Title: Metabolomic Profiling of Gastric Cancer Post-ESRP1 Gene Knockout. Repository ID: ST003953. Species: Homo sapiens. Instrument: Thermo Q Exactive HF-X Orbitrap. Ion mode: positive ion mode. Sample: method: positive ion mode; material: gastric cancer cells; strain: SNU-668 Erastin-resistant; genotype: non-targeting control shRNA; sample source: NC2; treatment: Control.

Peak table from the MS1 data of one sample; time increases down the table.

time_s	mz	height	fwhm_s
444	429.7066	8.9e5	4
445	288.7681	2.1e6	10
445	214.8358	1.8e6	8
445	170.8542	1.7e6	11
445	357.7716	1.4e6	10
445	148.0967	1.4e6	28
445	272.7942	1.2e6	8
445	224.8920	1.2e6	16
445	419.2273	1.1e6	3
445	447.2916	1.1e6	27
445	465.6495	8.6e5	5
445	489.6625	8.5e5	9
445	141.1133	3.3e6	23
445	331.2083	1.9e6	38
445	286.7709	1.5e6	6
445	398.7673	1.3e6	10
445	198.8619	1.3e6	11
445	356.7826	1.3e6	5
445	290.7654	1.2e6	6
445	371.7486	1.2e6	14
445	358.7801	1.2e6	15
445	414.7413	1.1e6	4
445	406.6824	9.2e5	4
445	330.7527	8.4e5	15
445	507.6334	8.1e5	9
446	139.9145	1.1e7	24
446	98.9190	8.0e6	25
446	319.1511	6.6e6	51
446	315.7870	3.2e6	15
446	313.7898	3.1e6	11
446	304.7420	1.9e6	7
446	329.7638	1.8e6	8
446	141.9127	1.7e6	14
446	317.1929	1.6e6	43
446	230.8098	1.5e6	14
446	106.0865	1.5e6	16
446	271.8054	1.3e6	14
446	387.7223	1.2e6	11
446	306.7394	1.1e6	6
446	391.7165	9.9e5	9
446	347.7349	8.9e5	3
446	475.3243	8.5e5	7
446	114.8929	1.0e7	17
446	331.7610	2.4e6	8
446	197.8730	2.3e6	12
446	282.1906	1.7e6	6
446	261.1095	1.5e6	38
446	273.8027	1.4e6	11
446	416.7382	1.3e6	16
446	305.1826	1.3e6	31
446	224.8646	1.2e6	16
446	333.7583	1.2e6	13
446	463.6518	1.1e6	9
446	362.7003	1.1e6	5
446	246.7837	1.1e6	14
446	458.7227	1.0e6	14
446	244.7866	1.0e6	7
446	140.1150	9.9e5	5
446	505.6365	9.7e5	8
446	302.7450	9.0e5	5
446	391.2292	8.6e5	8
446	256.8124	8.4e5	12
446	280.1622	8.4e5	3
447	113.1075	6.4e6	9
447	282.2717	5.7e6	3
447	84.0669	2.7e6	8
447	282.2602	2.3e6	8
447	371.3147	1.1e6	30
447	83.0689	1.1e6	4
447	284.8477	8.7e5	7
447	227.1749	8.3e5	6
447	134.0712	3.1e6	30
447	245.2260	2.8e6	7
447	282.2644	1.7e6	9
447	564.5530	1.6e6	3
447	79.0758	1.6e6	10
447	772.5838	1.5e6	4
447	156.1381	1.5e6	4
447	111.0204	1.2e6	9
448	281.2663	1.2e7	8
448	103.1120	7.1e6	14
448	247.2416	5.7e6	7
448	282.2969	2.5e6	6
448	266.2555	2.3e6	5
448	293.2833	1.1e6	4
448	182.9850	9.2e5	8
448	83.0377	4.7e6	2
448	455.3204	3.4e6	3
448	398.2811	2.5e6	6
448	228.2319	1.9e6	6
448	217.9957	1.3e6	2
448	513.3624	9.5e5	3
448	150.0266	8.8e5	10
448	111.0805	8.4e5	5
448	115.0948	8.3e5	3
449	83.0608	4.0e6	10
449	114.0735	1.7e6	8
449	219.9928	1.1e6	2
449	369.3509	1.0e6	7
449	74.0327	6.0e6	2
